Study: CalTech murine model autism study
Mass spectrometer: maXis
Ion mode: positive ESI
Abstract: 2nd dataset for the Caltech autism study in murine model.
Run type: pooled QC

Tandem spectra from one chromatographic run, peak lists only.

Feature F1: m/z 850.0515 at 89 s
BEGIN PEAKS
• 97.0282, Intensität 6
• 236.9660, Intensität 8
• 549.5060, Intensität 9
• 555.5140, Intensität 7
• 611.9221, Intensität 6
• 642.8371, Intensität 6
• 651.0742, Intensität 6
• 807.9985, Intensität 100
• 808.9974, Intensität 8
• 850.0510, Intensität 24
END PEAKS

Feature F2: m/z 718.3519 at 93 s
BEGIN PEAKS
• 129.1018, Intensität 27
• 187.1049, Intensität 10
• 206.0721, Intensität 11
• 212.1354, Intensität 8
• 230.1465, Intensität 8
• 252.0716, Intensität 30
• 259.0920, Intensität 11
• 271.1076, Intensität 9
• 465.1081, Intensität 9
• 718.3505, Intensität 100
END PEAKS

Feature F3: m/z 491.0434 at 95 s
BEGIN PEAKS
• 152.0562, Intensität 19
• 162.0809, Intensität 18
• 227.0629, Intensität 15
• 234.0068, Intensität 23
• 252.0730, Intensität 86
• 313.9732, Intensität 15
• 464.0807, Intensität 51
• 480.2518, Intensität 18
• 488.7620, Intensität 100
• 489.2606, Intensität 64
END PEAKS

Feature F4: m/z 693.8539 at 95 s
BEGIN PEAKS
• 196.0880, Intensität 10
• 252.0745, Intensität 25
• 464.0757, Intensität 21
• 465.0896, Intensität 17
• 486.0482, Intensität 9
• 606.3758, Intensität 12
• 607.2656, Intensität 13
• 636.3297, Intensität 10
• 666.5298, Intensität 10
• 693.8575, Intensität 100
END PEAKS

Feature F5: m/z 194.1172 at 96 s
BEGIN PEAKS
• 131.9770, Intensität 10
• 135.0460, Intensität 36
• 148.9887, Intensität 12
• 152.1172, Intensität 10
• 153.9759, Intensität 23
• 158.0980, Intensität 13
• 171.0205, Intensität 10
• 171.9913, Intensität 36
• 175.1192, Intensität 20
• 194.1187, Intensität 100
END PEAKS

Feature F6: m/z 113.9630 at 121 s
BEGIN PEAKS
• 90.9480, Intensität 59
• 100.9473, Intensität 9
• 108.9540, Intensität 8
• 113.9651, Intensität 100
END PEAKS

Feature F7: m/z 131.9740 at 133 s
BEGIN PEAKS
• 86.0963, Intensität 100
• 103.0538, Intensität 33
• 113.9626, Intensität 17
• 122.0206, Intensität 27
END PEAKS

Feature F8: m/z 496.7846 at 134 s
BEGIN PEAKS
• 84.0438, Intensität 7
• 120.0762, Intensität 10
• 129.1011, Intensität 10
• 191.1172, Intensität 8
• 197.1289, Intensität 7
• 245.1877, Intensität 9
• 447.2493, Intensität 18
• 486.7827, Intensität 8
• 495.2820, Intensität 9
• 496.7823, Intensität 100
END PEAKS

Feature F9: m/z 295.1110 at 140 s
BEGIN PEAKS
• 102.0365, Intensität 33
• 120.0799, Intensität 52
• 159.0063, Intensität 10
• 166.0583, Intensität 12
• 166.0872, Intensität 41
• 192.1028, Intensität 24
• 234.1467, Intensität 10
• 249.0731, Intensität 11
• 249.1160, Intensität 11
• 295.1078, Intensität 100
END PEAKS

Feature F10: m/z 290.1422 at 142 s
BEGIN PEAKS
• 107.0702, Intensität 11
• 132.0057, Intensität 10
• 175.0209, Intensität 10
• 191.1435, Intensität 10
• 193.1381, Intensität 16
• 210.0922, Intensität 12
• 242.9313, Intensität 10
• 271.1048, Intensität 11
• 272.0078, Intensität 13
• 290.1411, Intensität 100
END PEAKS

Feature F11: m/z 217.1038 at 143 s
BEGIN PEAKS
• 104.9964, Intensität 11
• 114.1270, Intensität 14
• 131.9672, Intensität 12
• 155.8966, Intensität 12
• 155.9725, Intensität 12
• 171.0781, Intensität 12
• 172.1178, Intensität 15
• 195.0604, Intensität 17
• 201.0060, Intensität 10
• 217.1055, Intensität 100
END PEAKS

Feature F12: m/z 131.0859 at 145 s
BEGIN PEAKS
• 86.0591, Intensität 6
• 86.0955, Intensität 4
• 86.9737, Intensität 3
• 113.9598, Intensität 10
• 115.0553, Intensität 4
• 116.0612, Intensität 10
• 127.9860, Intensität 5
• 128.0246, Intensität 7
• 129.0675, Intensität 8
• 131.0852, Intensität 100
END PEAKS

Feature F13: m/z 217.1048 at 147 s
BEGIN PEAKS
• 132.9550, Intensität 6
• 143.0864, Intensität 11
• 154.9421, Intensität 7
• 155.0501, Intensität 6
• 158.0152, Intensität 9
• 187.0742, Intensität 6
• 191.0324, Intensität 8
• 193.9241, Intensität 5
• 199.1348, Intensität 5
• 217.1051, Intensität 100
END PEAKS

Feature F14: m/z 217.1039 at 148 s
BEGIN PEAKS
• 81.0693, Intensität 18
• 135.9196, Intensität 11
• 141.9943, Intensität 11
• 173.9818, Intensität 13
• 181.9865, Intensität 14
• 187.0767, Intensität 18
• 189.0966, Intensität 16
• 191.9939, Intensität 14
• 201.0899, Intensität 15
• 217.1064, Intensität 100
END PEAKS

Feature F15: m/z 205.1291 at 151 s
BEGIN PEAKS
• 114.9820, Intensität 6
• 132.9682, Intensität 7
• 161.0473, Intensität 9
• 175.1088, Intensität 3
• 175.9152, Intensität 5
• 176.0021, Intensität 5
• 177.0897, Intensität 6
• 178.1231, Intensität 17
• 191.9609, Intensität 9
• 205.1317, Intensität 100
END PEAKS

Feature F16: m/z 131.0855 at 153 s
BEGIN PEAKS
• 84.0463, Intensität 10
• 86.0957, Intensität 20
• 90.0542, Intensität 14
• 90.9041, Intensität 6
• 90.9484, Intensität 8
• 106.0144, Intensität 12
• 113.9673, Intensität 16
• 131.0865, Intensität 100
END PEAKS

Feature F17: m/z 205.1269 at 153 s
BEGIN PEAKS
• 87.0310, Intensität 11
• 98.9706, Intensität 10
• 103.0246, Intensität 9
• 113.9896, Intensität 11
• 127.0909, Intensität 11
• 141.0159, Intensität 9
• 159.9789, Intensität 13
• 183.0939, Intensität 12
• 187.1205, Intensität 33
• 205.1285, Intensität 100
END PEAKS

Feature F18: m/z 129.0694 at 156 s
BEGIN PEAKS
• 84.0801, Intensität 5
• 86.0233, Intensität 4
• 98.0068, Intensität 8
• 111.0470, Intensität 6
• 115.0146, Intensität 7
• 129.0694, Intensität 100
END PEAKS

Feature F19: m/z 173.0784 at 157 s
BEGIN PEAKS
• 131.9295, Intensität 25
• 131.9519, Intensität 11
• 136.0460, Intensität 9
• 137.1286, Intensität 11
• 149.9354, Intensität 9
• 150.0152, Intensität 20
• 151.0541, Intensität 13
• 158.0667, Intensität 13
• 165.1822, Intensität 13
• 173.0770, Intensität 100
END PEAKS

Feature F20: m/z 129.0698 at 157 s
BEGIN PEAKS
• 127.0539, Intensität 5
• 129.0706, Intensität 100
END PEAKS

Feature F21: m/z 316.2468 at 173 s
BEGIN PEAKS
• 76.0246, Intensität 9
• 85.0270, Intensität 39
• 194.9840, Intensität 10
• 203.0069, Intensität 10
• 210.9709, Intensität 9
• 215.1638, Intensität 12
• 256.0794, Intensität 10
• 291.0025, Intensität 9
• 306.0720, Intensität 9
• 316.2514, Intensität 100
END PEAKS

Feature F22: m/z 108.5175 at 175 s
BEGIN PEAKS
• 85.0061, Intensität 78
• 86.0068, Intensität 100
• 87.0032, Intensität 67
• 96.0087, Intensität 71
END PEAKS

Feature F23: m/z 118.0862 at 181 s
BEGIN PEAKS
• 103.9571, Intensität 12
• 118.0848, Intensität 100
END PEAKS

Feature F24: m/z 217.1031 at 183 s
BEGIN PEAKS
• 141.0616, Intensität 10
• 155.0291, Intensität 7
• 156.0448, Intensität 7
• 159.1123, Intensität 6
• 174.9519, Intensität 11
• 192.9744, Intensität 7
• 195.0241, Intensität 9
• 213.0037, Intensität 7
• 213.0600, Intensität 8
• 217.1050, Intensität 100
END PEAKS

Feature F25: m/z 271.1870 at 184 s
BEGIN PEAKS
• 82.0719, Intensität 6
• 85.0619, Intensität 7
• 109.0985, Intensität 5
• 135.0120, Intensität 9
• 195.1375, Intensität 14
• 208.0726, Intensität 5
• 239.1498, Intensität 7
• 252.2124, Intensität 6
• 255.1502, Intensität 13
• 271.1892, Intensität 100
END PEAKS

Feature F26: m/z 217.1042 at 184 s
BEGIN PEAKS
• 113.0602, Intensität 4
• 118.0587, Intensität 7
• 119.0825, Intensität 7
• 129.0663, Intensität 6
• 192.9777, Intensität 9
• 193.9826, Intensität 5
• 196.0618, Intensität 10
• 201.1581, Intensität 5
• 209.9773, Intensität 7
• 217.1048, Intensität 100
END PEAKS

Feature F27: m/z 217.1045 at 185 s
BEGIN PEAKS
• 96.0537, Intensität 10
• 146.9971, Intensität 13
• 160.9818, Intensität 11
• 167.1411, Intensität 10
• 173.1270, Intensität 14
• 174.9833, Intensität 9
• 177.9942, Intensität 10
• 194.9929, Intensität 12
• 207.0197, Intensität 13
• 217.1007, Intensität 100
END PEAKS

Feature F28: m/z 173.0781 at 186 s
BEGIN PEAKS
• 84.9626, Intensität 9
• 88.0478, Intensität 9
• 128.1057, Intensität 12
• 131.9288, Intensität 5
• 132.9660, Intensität 7
• 150.0129, Intensität 6
• 155.9745, Intensität 6
• 173.0777, Intensität 100
END PEAKS

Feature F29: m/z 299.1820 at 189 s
BEGIN PEAKS
• 79.0548, Intensität 12
• 153.1257, Intensität 11
• 162.1105, Intensität 11
• 175.1489, Intensität 11
• 189.1688, Intensität 11
• 257.1083, Intensität 12
• 277.0082, Intensität 11
• 285.1908, Intensität 14
• 286.9617, Intensität 13
• 299.1810, Intensität 100
END PEAKS

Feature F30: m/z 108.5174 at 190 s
BEGIN PEAKS
• 86.0063, Intensität 13
• 86.2425, Intensität 12
• 87.0013, Intensität 11
• 88.5124, Intensität 13
• 97.5164, Intensität 7
• 98.5113, Intensität 100
• 100.0243, Intensität 11
• 105.5352, Intensität 10
END PEAKS
